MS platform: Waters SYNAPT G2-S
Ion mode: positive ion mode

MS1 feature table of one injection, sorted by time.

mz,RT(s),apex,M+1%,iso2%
770.853,653,4.4e2,-,-
684.203,653,4.3e2,-,-
614.813,653,4.3e2,-,-
368.427,653,4.0e2,-,-
214.113,653,3.0e2,-,-
705.133,653,2.9e2,-,-
327.381,653,2.3e2,-,-
144.928,653,2.2e2,-,-
122.072,653,1.9e2,-,-
316.181,653,1.7e2,-,-
375.215,656,1.4e3,-,-
313.236,656,4.6e2,-,-
438.858,656,4.0e2,-,-
343.173,656,3.4e2,-,-
760.216,656,2.9e2,-,-
245.100,659,1.4e3,-,-
199.095,659,6.8e2,-,-
787.584,659,5.3e2,-,-
370.869,659,4.5e2,-,-
611.188,659,4.1e2,-,-
838.841,659,3.8e2,-,-
207.124,659,3.6e2,-,-
642.816,659,2.6e2,-,-
191.106,659,2.5e2,-,-
162.128,659,2.1e2,-,-
590.388,664,1.5e3,-,-
634.876,664,6.9e2,-,-
224.030,664,5.8e2,-,-
274.169,664,4.8e2,-,-
333.152,664,4.3e2,-,-
572.834,664,4.1e2,-,-
221.076,664,3.5e2,-,-
271.116,664,3.4e2,-,-
445.169,664,3.2e2,-,-
136.050,664,2.9e2,-,-
312.260,664,2.7e2,-,-
243.085,664,2.7e2,-,-
291.159,664,2.6e2,-,-
352.102,664,2.6e2,-,-
250.176,664,2.3e2,-,-
257.137,668,1.5e3,-,-
326.886,668,6.4e2,-,-
472.812,668,4.0e2,-,-
493.225,668,3.6e2,-,-
168.114,668,3.3e2,-,-
621.272,668,2.9e2,-,-
685.204,668,2.3e2,-,-
159.093,668,2.2e2,-,-
151.124,672,4.9e2,-,-
430.389,672,4.7e2,-,-
420.890,672,4.3e2,-,-
147.092,672,4.3e2,-,-
138.092,672,3.2e2,-,-
656.795,672,2.9e2,-,-
126.087,672,2.5e2,-,-
465.180,672,2.2e2,-,-
259.093,672,2.2e2,-,-
691.494,676,3.9e2,-,-
771.615,676,3.7e2,-,-
761.569,676,3.6e2,-,-
380.899,676,3.6e2,-,-
192.140,676,3.5e2,-,-
184.112,676,3.4e2,-,-
218.920,676,3.2e2,-,-
181.096,676,3.2e2,-,-
269.138,676,2.8e2,-,-
624.846,676,2.5e2,-,-
218.129,676,2.4e2,-,-
174.092,676,1.9e2,-,-
367.152,681,1.2e3,-,-
383.126,681,6.8e2,-,-
610.183,681,5.9e2,-,-
691.509,681,5.6e2,-,-
289.069,681,4.4e2,-,-
792.776,681,3.4e2,-,-
299.110,681,2.3e2,-,-
209.139,681,2.3e2,-,-
262.135,681,2.3e2,-,-
145.105,681,1.5e2,-,-
123.093,684,1.7e3,-,-
174.128,684,1.2e3,-,-
650.851,684,1.0e3,-,-
187.095,684,6.6e2,-,-
151.087,684,4.9e2,-,-
153.103,684,4.6e2,-,-
180.114,684,4.4e2,-,-
369.298,684,3.4e2,-,-
520.820,684,2.4e2,-,-
100.077,684,2.2e2,-,-
138.103,687,1.3e3,-,-
215.090,687,8.6e2,-,-
277.106,687,4.7e2,-,-
189.052,687,4.6e2,-,-
614.809,687,4.3e2,-,-
399.310,687,2.9e2,-,-
172.113,687,2.7e2,-,-
464.861,687,2.5e2,-,-
332.333,692,8.8e2,-,-
103.076,692,5.0e2,-,-
818.770,692,4.6e2,-,-
193.133,692,4.3e2,-,-
164.108,692,3.5e2,-,-
556.860,692,3.3e2,-,-
740.755,692,2.2e2,-,-
261.147,692,2.1e2,-,-
361.148,696,1.4e3,-,-
243.121,696,1.1e3,-,-
770.851,696,3.9e2,-,-
396.872,696,3.2e2,-,-
493.120,696,3.2e2,-,-
400.219,696,3.1e2,-,-
167.093,696,3.0e2,-,-
124.077,696,2.7e2,-,-
677.439,700,1.1e3,-,-
354.286,700,7.1e2,-,-
182.191,700,4.2e2,-,-
163.125,700,3.6e2,-,-
150.092,700,3.4e2,-,-
134.097,700,3.2e2,-,-
207.100,700,3.1e2,-,-
241.106,700,3.0e2,-,-
705.530,700,2.4e2,-,-
368.423,700,2.3e2,-,-
831.681,700,1.8e2,-,-
158.097,704,1.3e3,-,-
315.178,704,1.0e3,-,-
258.280,704,7.1e2,-,-
150.129,704,5.3e2,-,-
747.549,704,5.0e2,-,-
292.073,704,2.8e2,-,-
263.160,704,2.6e2,-,-
166.135,704,2.6e2,-,-
385.297,704,2.4e2,-,-
331.210,709,8.6e2,-,-
389.096,709,6.5e2,-,-
190.134,709,4.0e2,-,-
509.096,709,3.9e2,-,-
220.145,709,2.5e2,-,-
834.748,709,2.2e2,-,-
165.048,709,1.9e2,-,-
301.163,712,9.6e2,-,-
231.122,712,7.7e2,-,-
425.135,712,7.6e2,-,-
441.109,712,7.1e2,-,-
139.099,712,5.3e2,-,-
229.105,712,4.7e2,-,-
251.127,712,4.1e2,-,-
413.325,712,3.1e2,-,-
228.232,712,2.4e2,-,-
179.065,715,1.4e3,-,-
530.849,715,8.4e2,-,-
734.816,715,5.9e2,-,-
166.110,715,4.2e2,-,-
724.780,715,4.1e2,-,-
256.265,715,3.0e2,-,-
468.808,715,2.8e2,-,-
232.171,715,2.5e2,-,-
245.116,715,2.2e2,-,-
355.153,720,9.3e2,-,-
485.303,720,6.2e2,-,-
371.128,720,6.1e2,-,-
190.912,720,5.7e2,-,-
410.850,720,5.1e2,-,-
430.389,720,3.6e2,-,-
289.152,720,3.5e2,-,-
818.764,720,2.8e2,-,-
243.929,720,1.8e2,-,-
469.328,724,7.9e2,-,-
682.799,724,4.8e2,-,-
624.850,724,3.3e2,-,-
283.227,724,3.1e2,-,-
255.060,724,2.9e2,-,-
786.813,724,2.6e2,-,-
233.079,728,1.1e3,-,-
150.103,728,7.3e2,-,-
227.126,728,5.5e2,-,-
178.160,728,3.1e2,-,-
159.102,728,2.4e2,-,-
733.556,728,1.6e2,-,-
130.066,732,5.8e2,-,-
139.124,732,4.8e2,-,-
598.842,732,4.5e2,-,-
792.767,732,4.4e2,-,-
343.173,732,4.3e2,-,-
377.212,732,4.1e2,-,-
352.105,732,3.9e2,-,-
179.118,732,3.8e2,-,-
359.205,732,3.7e2,-,-
133.077,732,3.3e2,-,-
719.524,732,3.2e2,-,-
203.129,732,3.0e2,-,-
192.114,732,2.7e2,-,-
808.743,732,2.7e2,-,-
284.333,732,2.5e2,-,-
692.833,732,2.4e2,-,-
381.264,732,1.6e2,-,-
144.082,737,7.7e2,-,-
333.095,737,7.4e2,-,-
274.172,737,5.5e2,-,-
181.095,737,4.1e2,-,-
151.124,737,4.0e2,-,-
414.266,737,4.0e2,-,-
465.175,737,3.2e2,-,-
293.175,737,3.2e2,-,-
126.091,737,3.2e2,-,-
154.099,737,3.0e2,-,-
187.146,737,2.6e2,-,-
204.114,737,2.6e2,-,-
149.083,740,6.6e2,-,-
107.061,740,5.3e2,-,-
149.108,740,3.8e2,-,-
844.783,740,3.4e2,-,-
271.116,740,3.1e2,-,-
192.175,740,3.1e2,-,-
520.823,740,2.7e2,-,-
141.102,740,2.7e2,-,-
435.168,740,2.4e2,-,-
111.093,743,8.8e2,-,-
381.114,743,5.6e2,-,-
259.115,743,5.6e2,-,-
401.142,743,4.4e2,-,-
634.874,743,3.8e2,-,-
338.110,743,2.2e2,-,-
137.108,748,1.1e3,-,-
355.284,748,6.4e2,-,-
270.977,748,4.5e2,-,-
705.510,748,3.9e2,-,-
696.007,748,3.5e2,-,-
329.230,748,3.2e2,-,-
724.788,748,2.5e2,-,-
550.629,752,5.4e2,-,-
289.155,752,5.1e2,-,-
373.220,752,4.2e2,-,-
389.097,752,4.2e2,-,-
157.084,752,4.2e2,-,-
135.093,752,3.8e2,-,-
377.179,752,3.2e2,-,-
195.124,752,3.2e2,-,-
122.073,752,2.9e2,-,-
293.170,752,2.5e2,-,-
289.125,756,6.7e2,-,-
303.106,756,5.5e2,-,-
304.301,756,5.4e2,-,-
191.130,756,4.1e2,-,-
161.108,756,3.7e2,-,-
376.220,756,3.4e2,-,-
152.108,756,2.8e2,-,-
332.332,760,9.5e2,-,-
135.004,760,7.0e2,-,-
164.120,760,5.7e2,-,-
382.316,760,4.8e2,-,-
337.235,760,4.2e2,-,-
360.362,760,3.6e2,-,-
682.794,760,3.4e2,-,-
150.091,760,3.3e2,-,-
846.698,760,2.9e2,-,-
245.118,760,2.4e2,-,-
187.127,765,1.2e3,17,-
175.133,765,6.3e2,-,-
167.080,765,5.1e2,-,-
163.124,765,4.6e2,-,-
761.566,765,4.4e2,-,-
165.103,765,4.2e2,-,-
808.406,765,3.4e2,78,-
551.326,765,3.2e2,-,-
126.079,765,2.8e2,-,-
575.950,765,2.6e2,-,-
136.113,768,8.3e2,-,-
216.129,768,7.6e2,-,-
778.406,768,3.7e2,-,-
214.113,768,2.8e2,-,-
522.306,768,2.8e2,-,-
577.247,768,2.6e2,-,-
221.116,768,2.6e2,-,-
299.110,768,2.6e2,-,-
164.106,768,2.6e2,-,-
162.104,771,9.1e2,-,-
285.132,771,5.6e2,-,-
720.350,771,4.0e2,80,-
167.119,771,3.6e2,-,-
764.879,771,3.4e2,-,-
118.066,771,3.3e2,-,-
771.610,771,3.2e2,-,-
192.138,771,3.0e2,-,-
155.155,771,2.9e2,-,-
136.077,771,2.6e2,-,-
663.453,776,8.6e2,-,-
415.154,776,5.4e2,-,-
134.072,776,5.0e2,-,-
333.335,776,4.3e2,-,-
676.324,776,3.5e2,-,-
327.230,776,2.7e2,-,-
258.138,776,2.6e2,-,-
388.394,776,2.0e2,-,-
483.179,780,1.6e3,25,-
199.095,780,4.6e2,-,-
120.082,780,3.5e2,-,-
489.194,780,3.4e2,-,-
507.303,780,2.5e2,-,-
125.108,784,1.6e3,-,-
218.109,784,9.8e2,-,-
399.180,784,8.1e2,-,-
109.077,784,7.7e2,-,-
107.968,784,7.1e2,-,-
174.083,784,6.9e2,-,-
236.165,784,5.2e2,-,-
151.098,784,3.6e2,-,-
280.098,784,3.6e2,-,-
271.189,788,1.2e3,-,-
447.902,788,9.5e2,-,-
123.942,788,7.1e2,-,-
282.222,788,6.7e2,-,-
136.088,788,4.7e2,-,-
471.264,788,4.3e2,-,-
156.081,788,3.7e2,-,-
241.105,788,3.4e2,-,-
368.872,793,1.6e3,-,-
792.774,793,1.6e3,-,-
248.871,793,1.5e3,-,-
148.088,793,1.5e3,-,-
110.072,793,1.2e3,-,-
139.915,793,1.0e3,-,-
384.846,793,1.0e3,-,-
112.896,793,9.7e2,-,-
452.831,793,9.5e2,-,-
588.808,793,9.5e2,-,-
234.895,793,9.5e2,-,-
259.916,793,9.4e2,-,-
546.824,793,9.4e2,-,-
740.755,793,9.0e2,-,-
438.857,793,7.4e2,-,-
327.904,793,6.7e2,-,-
185.115,793,6.4e2,-,-
218.921,793,6.2e2,-,-
255.122,793,6.1e2,-,-
108.082,793,5.7e2,-,-
370.869,793,5.4e2,-,-
148.113,793,5.3e2,-,-
178.123,793,5.3e2,-,-
114.894,793,4.8e2,-,-
817.665,793,4.7e2,-,-
264.845,793,4.6e2,-,-
336.838,793,4.3e2,-,-
302.079,793,4.2e2,-,-
657.809,793,3.1e2,-,-
809.756,793,2.8e2,-,-
216.924,796,1.5e3,-,-
274.874,796,1.5e3,-,-
776.800,796,1.5e3,-,-
146.981,796,1.3e3,-,-
190.913,796,1.2e3,-,-
724.782,796,1.2e3,-,-
189.114,796,1.1e3,-,-
410.849,796,1.0e3,-,-
614.813,796,9.4e2,-,-
735.824,796,8.3e2,-,-
488.873,796,8.0e2,-,-
656.792,796,6.5e2,-,-
531.859,796,6.4e2,-,-
190.098,796,6.0e2,-,-
599.849,796,5.7e2,-,-
615.824,796,5.5e2,-,-
354.894,796,5.2e2,-,-
250.868,796,4.9e2,-,-
411.863,796,4.9e2,-,-
221.164,796,2.8e2,-,-
165.049,796,2.7e2,-,-
247.167,800,1.4e3,-,-
159.969,800,3.2e2,-,-
133.064,808,1.4e3,-,-
225.912,808,1.1e3,-,-
127.957,808,9.1e2,-,-
154.967,808,7.9e2,-,-
115.980,808,6.7e2,-,-
109.961,808,6.4e2,-,-
202.894,808,4.0e2,-,-
110.978,808,3.8e2,-,-
114.965,813,1.0e3,-,-
112.979,813,5.1e2,-,-
226.912,813,4.3e2,-,-
291.864,813,3.8e2,-,-
260.890,813,3.6e2,-,-
125.954,813,3.4e2,-,-
244.917,813,3.4e2,-,-
186.902,816,5.0e2,-,-
134.943,816,4.6e2,-,-
160.965,821,7.7e2,-,-
347.815,821,2.8e2,-,-
127.980,824,6.1e2,-,-
193.932,824,5.7e2,-,-
136.464,824,5.2e2,-,-
241.882,824,3.9e2,-,-
157.898,824,2.6e2,-,-
258.887,828,8.6e2,-,-
219.898,828,8.2e2,-,-
392.816,828,6.7e2,-,-
196.411,828,6.2e2,-,-
138.961,828,5.8e2,-,-
217.861,828,5.5e2,-,-
110.961,828,4.5e2,-,-
